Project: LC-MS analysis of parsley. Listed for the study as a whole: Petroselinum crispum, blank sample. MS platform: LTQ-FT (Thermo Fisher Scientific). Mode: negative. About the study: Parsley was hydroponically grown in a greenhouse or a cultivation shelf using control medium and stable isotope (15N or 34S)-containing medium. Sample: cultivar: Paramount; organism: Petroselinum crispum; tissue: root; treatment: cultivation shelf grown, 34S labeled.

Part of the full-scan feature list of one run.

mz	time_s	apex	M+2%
272.959	562	2.3e5	-
272.959	589	5.7e5	-
502.918	593	3.2e5	-
730.879	593	1.2e5	-
614.900	595	1.6e5	-
615.901	595	1.2e5	-
472.925	595	1.1e5	-
729.881	595	1.0e5	-
588.903	597	1.5e5	-
500.920	599	6.2e5	-
272.959	599	5.9e5	3
586.905	599	2.2e5	-
587.906	599	1.4e5	52
386.939	603	6.0e5	38
501.921	605	2.8e5	-
616.897	605	1.0e5	-
274.957	607	1.5e5	-
516.898	607	1.1e5	37
272.959	611	4.2e5	-
550.669	657	1.1e5	-
320.836	657	1.0e5	-
496.711	657	8.4e4	-
556.719	663	8.8e4	-
532.792	668	1.1e5	-
632.727	670	2.1e5	53
548.766	670	2.1e5	48
464.805	670	1.9e5	-
800.650	670	1.5e5	65
700.714	670	1.4e5	-
616.753	670	1.3e5	-
784.677	670	1.2e5	70
884.611	670	1.1e5	72
868.638	670	1.1e5	56
448.831	670	8.9e4	-
952.599	670	8.1e4	74
684.740	670	8.0e4	-
380.844	672	1.8e5	-
716.688	672	1.6e5	55
565.047	672	1.4e5	-
296.882	672	1.3e5	-
964.839	675	8.5e4	-
962.254	675	7.8e4	-
517.719	677	8.5e4	-
722.654	677	8.3e4	-
890.577	677	7.8e4	-
516.776	679	1.5e5	-
600.738	679	1.3e5	-
432.815	679	1.2e5	-
652.708	679	1.2e5	-
843.105	679	1.1e5	-
684.698	679	1.1e5	-
348.854	679	9.7e4	-
519.215	679	9.1e4	-
806.616	679	8.5e4	-
736.670	679	8.5e4	-
614.747	679	8.1e4	-
942.549	679	7.8e4	-
568.747	681	1.1e5	-
484.787	681	8.4e4	-
858.587	681	7.9e4	-
311.109	692	2.0e5	-
245.043	696	8.4e4	-
245.043	702	8.4e4	-
355.088	702	8.2e4	-
243.039	705	9.7e4	-
517.141	707	1.0e5	-
291.131	711	1.4e6	1
394.230	713	4.4e5	-
415.157	713	1.3e5	-
145.061	713	8.8e4	-
395.215	718	1.1e5	-
325.125	722	2.1e5	-
396.198	722	8.5e4	-
386.130	722	8.0e4	-
326.109	724	2.2e5	-
279.049	728	4.5e5	-
271.067	728	2.2e5	-
195.050	728	9.5e4	-
195.051	728	8.3e4	-
328.125	729	2.9e6	1
377.130	729	4.3e5	-
427.122	729	1.9e5	-
537.167	729	1.8e5	-
490.177	729	1.1e5	-
488.162	729	9.9e4	-
327.141	731	8.4e5	2
461.127	731	1.0e5	-
504.172	735	8.0e4	-
409.156	737	2.4e5	-
181.071	739	2.3e5	-
181.072	739	1.7e5	-
227.077	741	6.6e5	-
271.067	741	3.5e5	-
355.136	741	9.4e4	-
441.101	741	8.1e4	-
419.140	742	2.8e5	-
389.130	742	1.5e5	-
489.194	742	8.3e4	-
650.214	744	4.6e5	-
649.231	746	6.0e5	5
601.138	746	5.7e5	4
893.300	746	1.1e5	-
549.167	748	4.9e6	2
593.157	748	1.3e6	4
503.162	748	4.2e5	-
1007.332	748	2.3e5	19
223.045	748	9.0e4	-
1053.337	750	1.7e6	13
347.119	750	5.0e5	-
1105.308	750	4.2e5	15
1153.402	750	2.3e5	18
1052.330	750	2.1e5	-
1097.327	750	1.7e5	17
891.283	750	1.7e5	-
345.104	750	1.3e5	7
805.228	750	1.2e5	-
539.138	750	1.2e5	36
225.062	750	1.1e5	-
387.114	750	1.1e5	-
741.230	752	3.5e5	8
727.214	752	1.1e5	11
165.040	752	9.1e4	-
1043.309	752	8.3e4	35
669.209	753	2.2e6	5
603.125	753	2.5e5	5
1173.380	753	2.4e5	17
244.068	753	8.8e4	-
1070.328	755	7.8e5	14
711.220	755	1.6e5	-
375.114	755	1.3e5	-
639.199	755	9.9e4	-
566.157	757	3.7e6	3
509.172	759	1.2e5	-
910.291	759	8.5e4	-
667.109	761	1.3e5	-
406.120	763	3.6e5	2
1250.421	765	9.3e4	24
505.056	767	1.1e5	-
374.094	767	1.1e5	-
507.157	769	4.2e5	-
781.202	769	1.8e5	-
908.275	769	1.4e5	-
579.178	769	9.3e4	-
439.086	769	7.9e4	-
746.219	771	5.7e6	5
1088.339	771	4.0e5	16
431.104	771	2.5e5	-
891.285	771	2.0e5	-
616.221	771	1.5e5	-
609.189	771	1.5e5	-
1070.342	771	8.7e4	-
773.220	771	7.8e4	-
477.146	775	3.4e5	3
404.104	777	1.4e7	1
729.210	782	1.0e5	-
387.114	784	7.8e6	2
341.109	784	1.1e6	2
727.215	784	8.4e4	-
683.225	788	1.3e6	6
729.210	788	1.0e5	15
729.230	790	1.6e7	5
1071.349	790	6.8e5	13
1025.343	790	4.1e5	-
1367.464	790	8.7e4	39
843.105	792	8.4e4	-
551.183	800	2.2e6	3
891.283	800	2.0e6	6
549.167	800	1.9e6	3
845.279	800	1.5e5	11
503.162	800	1.5e5	-
711.220	800	1.2e5	9
1187.397	800	1.0e5	-
1053.339	802	5.7e5	20
713.236	802	5.0e5	5
566.158	802	2.6e5	-
908.275	802	1.5e5	-
893.303	802	1.4e5	13
209.067	802	9.8e4	-
593.157	802	8.6e4	-
1070.327	802	8.5e4	-
1217.408	804	1.0e5	-
695.225	805	1.6e6	5
1199.397	805	1.8e5	15
401.130	805	1.3e5	-
1037.343	807	3.9e5	12
191.056	807	1.6e5	-
533.172	809	8.0e6	2
383.119	809	9.5e5	2
875.289	809	6.7e5	10
191.056	809	1.8e5	-
781.202	811	1.3e5	-
605.158	811	1.1e5	-
665.215	811	1.1e5	-
415.109	813	4.1e5	3
371.120	813	8.4e4	-
447.136	814	1.4e5	-
521.172	817	8.5e5	4
441.072	817	1.0e5	-
813.192	819	8.7e4	-
487.178	821	1.1e5	-
491.162	823	1.5e5	-
547.152	823	1.2e5	-
433.120	825	2.7e5	-
551.182	827	7.1e6	2
419.140	827	1.7e6	-
209.067	827	5.0e5	-
893.300	827	3.0e5	-
799.214	827	1.6e5	-
609.189	827	1.2e5	-
565.162	827	1.1e5	-
713.235	828	1.7e6	-
401.094	828	8.7e5	-
1055.355	828	1.6e5	-
389.130	828	1.2e5	-
419.104	828	9.0e4	-
637.183	831	5.1e5	-
385.099	831	4.8e5	-
679.193	831	4.0e5	-
1123.343	831	1.3e5	-
325.041	831	1.1e5	-
841.246	831	9.6e4	-
1147.344	831	9.1e4	-
985.289	831	7.8e4	-
619.172	832	6.8e5	-
437.105	832	5.5e5	-
309.046	832	3.5e5	-
765.241	832	3.3e5	56
603.141	832	2.1e5	-
261.073	832	1.9e5	-
337.078	832	1.7e5	-
643.172	832	1.4e5	-
603.189	832	1.4e5	105
351.057	832	1.4e5	-
881.253	832	1.4e5	-
819.204	832	1.2e5	-
599.158	832	1.0e5	-
905.253	832	8.7e4	-
523.153	834	2.2e5	-
615.136	834	2.1e5	-
689.189	834	1.8e5	-
561.130	834	9.1e4	-
811.235	834	8.7e4	-
267.036	834	8.4e4	-
559.151	836	5.4e5	3
645.199	836	2.5e5	-
887.288	836	1.0e5	-
517.141	838	7.4e5	2
725.235	838	3.6e5	6
383.119	838	8.6e4	-
475.130	845	1.3e6	2
387.114	852	1.8e5	-
545.135	858	2.0e6	2
407.046	858	5.4e5	2
203.020	858	1.4e5	-
203.019	858	1.2e5	-
887.252	858	9.1e4	9
445.120	863	9.2e4	-
403.015	865	1.7e5	-
541.104	870	2.5e6	-
398.984	870	3.5e5	2
198.988	870	2.5e5	-
198.988	872	2.2e5	-
779.056	872	1.3e5	5
436.940	872	1.1e5	6
391.015	886	4.3e5	2
191.020	895	3.0e5	2
191.019	898	3.4e5	2
383.046	898	2.3e5	3
421.002	908	1.7e5	-
533.135	910	5.3e5	-
763.118	910	8.8e4	-
191.020	925	9.3e4	-
475.130	963	4.2e5	2
470.151	1053	1.9e5	-
387.114	1158	1.5e5	2
385.135	1191	2.3e5	-
619.172	1207	1.8e5	-
453.099	1207	1.8e5	-
811.199	1207	1.7e5	-
500.099	1207	1.1e5	-
191.020	1209	2.6e5	-
619.136	1209	1.8e5	-
854.128	1209	1.6e5	-
383.046	1211	2.2e5	2
511.105	1211	8.8e4	-
191.019	1213	2.4e5	-
469.156	1241	1.7e5	1
385.135	1245	1.5e6	1
615.136	1245	1.9e5	2
339.130	1251	2.3e5	2
767.246	1256	1.0e5	9
723.255	1258	7.1e5	5
383.119	1258	4.6e5	2
468.172	1269	2.3e6	1
336.130	1269	1.7e5	2
470.152	1269	1.2e5	3
253.093	1270	1.3e5	2
539.125	1274	6.8e5	3
457.156	1361	8.4e4	2
415.145	1420	2.2e5	1
487.166	1423	1.4e5	3
540.104	1477	2.0e5	-
483.083	1479	2.1e5	-
477.125	1479	1.4e5	-
817.262	1490	2.0e5	10
468.172	1492	8.6e4	-
385.135	1494	8.3e6	1
339.129	1494	1.6e6	1
455.140	1494	4.8e5	2
725.272	1494	3.6e5	6
473.151	1494	1.0e5	-
402.125	1494	9.9e4	-
457.156	1494	8.5e4	-
547.188	1516	8.3e4	3
397.135	1519	2.7e5	2
483.082	1556	2.4e5	1
385.135	1556	1.2e5	2
540.104	1566	3.2e5	1
397.135	1573	3.3e5	1
477.124	1575	3.0e5	1
461.130	1613	8.0e4	2
455.140	1632	2.3e5	2
469.120	1652	1.1e5	3
347.098	1654	8.5e4	2
461.130	1658	8.4e4	-
399.150	1660	2.0e6	1
353.145	1660	3.1e5	2
471.172	1660	2.1e5	1
809.293	1665	1.5e5	9
647.240	1665	1.4e5	5
455.140	1668	1.8e5	2
425.056	1681	2.2e5	2
399.150	1685	3.4e6	1
353.145	1685	5.5e5	1
471.172	1685	3.5e5	2
416.141	1685	1.0e5	-
347.098	1697	1.7e5	1
479.140	1711	1.3e5	-
727.229	1716	1.8e5	6
587.182	1719	5.0e5	3
471.172	1724	8.8e4	-
425.056	1728	1.6e5	2
587.182	1746	3.6e5	3
727.229	1746	2.2e5	5
479.140	1746	1.7e5	2
647.240	1748	1.0e5	6
399.151	1751	1.1e5	2
513.182	1755	1.1e5	-
513.182	1777	1.0e5	4
477.124	1782	5.1e5	2
431.119	1782	3.0e5	2
863.246	1782	8.4e4	10
650.229	1785	2.3e5	-
437.214	1794	1.7e5	1
218.103	1794	8.0e4	-
477.124	1806	5.6e5	1
431.119	1806	3.3e5	1
863.246	1806	1.1e5	10
433.099	1817	9.4e4	2
475.145	1819	1.1e5	2
375.093	1834	3.7e5	-
659.182	1834	1.8e5	4
741.245	1834	1.2e5	7
433.099	1845	8.2e4	-
461.130	1852	1.2e5	-
411.150	1854	6.3e5	1
741.245	1854	1.5e5	6
375.093	1856	4.1e5	2
659.182	1856	2.4e5	5
329.088	1856	1.9e5	2
473.187	1861	8.5e4	2
461.130	1873	1.4e5	2
563.125	1895	1.2e5	3
488.998	1905	1.0e5	2
393.176	1920	9.2e4	-
501.125	1935	1.0e5	2
423.150	1957	2.1e5	-
461.130	1989	1.2e5	2
507.135	1991	2.8e5	2
591.193	1996	1.5e5	3
601.088	2018	8.1e4	4
414.104	2024	6.2e5	1
611.162	2038	9.8e4	-
519.135	2040	2.3e5	4
860.247	2046	9.8e4	12
445.135	2048	1.7e6	1
891.276	2048	3.7e5	11
965.314	2048	7.7e4	14
813.303	2052	1.8e5	9
413.166	2057	4.7e5	1
367.161	2057	9.0e4	-
519.136	2059	1.7e5	-
565.177	2061	5.2e5	2
417.140	2065	1.1e5	-
727.208	2065	9.4e4	7
463.146	2065	8.4e4	-
299.077	2070	1.3e5	-
663.213	2072	9.3e5	4
299.077	2079	4.0e5	-
417.103	2090	1.3e6	2
